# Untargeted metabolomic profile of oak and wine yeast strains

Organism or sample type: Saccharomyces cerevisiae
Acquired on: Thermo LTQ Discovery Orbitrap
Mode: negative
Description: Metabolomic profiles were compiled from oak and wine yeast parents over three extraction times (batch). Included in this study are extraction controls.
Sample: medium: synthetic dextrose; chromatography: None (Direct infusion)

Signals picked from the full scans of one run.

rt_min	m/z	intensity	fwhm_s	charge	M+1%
0.19	656.135	3.3e5	10	-	-
0.19	656.422	1.5e5	5	-	-
0.19	72.902	9.5e4	6	-	-
0.19	164.049	9.3e4	3	-	-
0.19	83.014	4.2e4	5	-	-
0.19	254.865	3.8e4	4	-	-
0.20	656.409	4.3e5	5	-	-
0.20	656.255	3.1e5	3	-	-
0.20	656.214	2.9e5	4	-	-
0.20	656.297	2.1e5	4	-	-
0.20	656.356	1.1e5	4	-	-
0.20	164.060	9.3e4	2	-	-
0.20	272.056	8.5e4	4	-	-
0.20	164.075	7.4e4	6	-	-
0.20	72.917	6.3e4	3	-	-
0.20	419.482	3.7e4	2	-	-
0.20	570.955	3.2e4	6	-	-
0.21	656.151	4.8e5	4	-	-
0.21	656.114	3.5e5	5	-	-
0.21	164.044	7.0e4	4	-	-
0.22	277.023	6.5e5	5	1	7
0.22	232.893	3.5e5	8	-	-
0.22	314.979	2.5e5	12	-	-
0.22	134.916	2.3e5	11	-	-
0.22	206.937	1.2e5	9	-	-
0.22	164.025	1.1e5	14	-	-
0.22	254.958	9.6e4	9	-	-
0.22	216.919	7.0e4	8	-	-
0.22	132.030	6.8e4	5	-	-
0.22	280.985	6.3e4	5	-	-
0.22	232.902	5.2e4	11	-	-
0.22	404.043	5.1e4	10	-	-
0.22	196.932	4.5e4	7	-	-
0.22	180.060	4.1e4	11	-	-
0.22	115.077	3.0e4	3	-	-
0.22	96.970	5.3e5	4	-	-
0.22	277.033	5.2e5	7	1	6
0.22	655.990	4.1e5	1	-	-
0.22	655.934	3.8e5	3	-	-
0.22	146.046	3.5e5	13	-	-
0.22	326.584	2.0e5	4	-	-
0.22	450.902	1.9e5	7	-	-
0.22	270.839	1.4e5	8	-	-
0.22	174.088	1.2e5	7	-	-
0.22	306.076	1.2e5	13	-	-
0.22	194.947	9.5e4	11	-	-
0.22	168.991	8.8e4	12	-	-
0.22	434.928	6.2e4	10	-	-
0.22	293.179	5.5e4	16	-	-
0.22	338.988	4.7e4	7	-	-
0.22	157.124	2.7e4	5	-	-
0.23	655.781	4.7e5	3	-	-
0.23	655.561	1.1e5	4	-	-
0.23	163.966	1.1e5	6	-	-
0.23	163.913	9.7e4	3	-	-
0.23	655.271	6.3e4	2	-	-
0.23	655.396	5.8e4	4	-	-
0.23	72.845	4.8e4	8	-	-
0.23	655.336	4.7e4	6	-	-
0.23	308.795	4.3e4	8	-	-
0.23	72.852	3.4e4	10	-	-
0.24	655.903	3.1e5	5	-	-
0.24	163.948	1.0e5	10	-	-
0.24	325.125	8.6e4	6	-	-
0.24	163.922	7.4e4	2	-	-
0.24	163.984	7.0e4	3	-	-
0.24	72.868	6.8e4	5	-	-
0.24	72.858	5.9e4	8	-	-
0.24	244.893	4.3e4	11	-	-
0.25	359.119	3.1e5	8	1	15
0.25	656.490	2.5e5	4	-	-
0.25	72.933	5.6e4	6	-	-
0.25	326.109	5.3e4	2	-	-
0.25	485.921	4.6e4	8	-	-
0.25	395.247	3.9e4	9	-	-
0.25	280.995	2.8e4	4	-	-
0.26	655.802	3.6e5	1	-	-
0.26	217.012	1.1e5	6	-	-
0.26	72.878	7.5e4	6	-	-
0.26	184.002	7.3e4	9	-	-
0.26	163.902	3.6e4	4	-	-
0.26	87.307	2.8e4	21	-	-
0.26	81.646	2.2e4	2	-	-
0.26	179.056	5.7e5	15	-	-
0.26	656.073	4.5e5	7	-	-
0.26	656.392	3.0e5	5	-	-
0.26	656.526	2.8e5	6	-	-
0.26	326.565	2.1e5	2	-	-
0.26	59.014	1.4e5	7	-	-
0.26	656.603	1.3e5	4	-	-
0.26	156.991	9.6e4	10	-	-
0.26	164.040	8.0e4	7	-	-
0.26	72.903	7.3e4	3	-	-
0.26	314.988	6.6e4	7	-	-
0.26	270.849	6.5e4	10	-	-
0.26	164.104	6.4e4	6	-	-
0.26	164.088	6.4e4	5	-	-
0.26	72.942	4.9e4	3	-	-
0.26	174.077	4.4e4	3	-	-
0.26	129.019	3.0e4	4	-	-
0.26	75.009	3.0e4	4	-	-
0.27	145.062	3.5e5	15	-	-
0.27	656.174	2.6e5	3	-	-
0.27	164.112	8.3e4	2	-	-
0.27	164.073	8.3e4	2	-	-
0.27	72.939	6.9e4	4	-	-
0.27	164.078	6.2e4	3	-	-
0.27	397.075	5.7e4	7	-	-
0.27	115.040	4.3e4	7	-	-
0.27	72.930	4.1e4	11	-	-
0.28	163.880	3.7e4	6	-	-
0.28	72.840	2.8e4	11	-	-
0.29	164.127	1.1e5	3	-	-
0.29	164.081	9.1e4	8	-	-
0.29	366.109	8.8e4	7	-	-
0.29	72.948	5.5e4	9	-	-
0.29	307.084	5.3e4	4	-	-
0.29	164.157	5.0e4	8	-	-
0.29	72.925	4.7e4	9	-	-
0.29	72.967	4.7e4	5	-	-
0.29	72.951	4.2e4	3	-	-
0.29	164.120	4.1e4	3	-	-
0.29	126.980	3.4e4	4	-	-
0.29	72.963	2.7e4	7	-	-
0.30	656.203	4.7e5	6	-	-
0.30	158.970	8.0e4	9	-	-
0.30	72.918	5.5e4	5	-	-
0.30	236.056	4.9e4	13	-	-
0.30	232.929	4.3e4	7	-	-
0.30	164.045	1.4e5	2	-	-
0.30	164.099	8.5e4	6	-	-
0.30	352.935	8.1e4	9	-	-
0.30	72.928	7.7e4	6	-	-
0.30	164.091	7.2e4	10	-	-
0.30	72.925	7.1e4	5	-	-
0.30	656.851	4.8e4	3	-	-
0.30	368.108	4.5e4	10	-	-
0.30	94.981	2.7e4	9	-	-
0.31	326.558	2.0e5	6	-	-
0.31	163.998	8.3e4	12	-	-
0.31	195.676	5.7e4	5	-	-
0.32	655.993	3.7e5	4	3	84
0.32	326.549	7.2e4	5	-	-
0.32	72.886	7.0e4	5	-	-
0.32	72.901	6.5e4	3	-	-
0.32	173.104	5.0e4	9	-	-
0.32	234.872	3.4e4	5	-	-
0.32	104.044	2.8e4	5	-	-
0.33	656.547	2.5e5	5	-	-
0.33	164.067	8.8e4	7	-	-
0.33	164.073	7.5e4	7	-	-
0.33	72.914	6.8e4	9	-	-
0.33	164.121	5.9e4	3	-	-
0.33	72.936	4.7e4	10	-	-
0.33	72.944	4.2e4	6	-	-
0.33	134.925	3.4e4	3	-	-
0.33	72.947	3.3e4	6	-	-
0.33	326.518	2.6e4	5	-	-
0.34	367.105	3.7e5	9	-	-
0.34	163.945	1.1e5	7	-	-
0.34	163.970	1.0e5	3	-	-
0.34	72.873	6.4e4	11	-	-
0.34	656.380	2.3e5	3	-	-
0.34	163.985	5.0e4	5	-	-
0.35	236.861	3.1e5	9	-	-
0.35	656.355	2.4e5	3	-	-
0.35	157.064	1.8e5	14	-	-
0.35	159.007	1.8e5	14	-	-
0.35	656.736	1.1e5	4	-	-
0.35	336.817	9.4e4	8	-	-
0.35	116.960	8.5e4	10	-	-
0.35	164.084	7.1e4	3	-	-
0.35	164.117	6.6e4	3	-	-
0.35	272.828	6.2e4	11	-	-
0.35	190.892	6.0e4	2	-	-
0.35	656.886	5.2e4	4	-	-
0.35	164.130	4.9e4	4	-	-
0.35	190.883	4.8e4	13	-	-
0.35	164.111	4.3e4	3	-	-
0.35	72.941	3.9e4	5	-	-
0.35	699.636	3.7e4	2	-	-
0.36	655.625	1.4e5	4	-	-
0.36	655.494	6.0e4	5	-	-
0.36	679.570	5.9e4	3	-	-
0.37	656.078	4.4e5	4	-	-
0.37	72.895	7.0e4	9	-	-
0.37	485.859	4.9e4	2	-	-
0.38	656.315	2.7e5	3	-	-
0.38	238.859	7.3e4	6	-	-
0.38	72.919	6.4e4	5	-	-
0.38	139.017	3.4e4	14	-	-
0.38	311.294	3.2e4	4	-	-
0.39	656.162	2.9e5	4	-	-
0.39	164.022	1.2e5	4	-	-
0.39	326.583	1.0e5	2	-	-
0.39	160.949	6.6e4	10	-	-
0.39	326.606	5.0e4	7	-	-
0.39	164.011	9.9e4	3	-	-
0.39	164.018	9.1e4	9	-	-
0.39	163.966	8.5e4	3	-	-
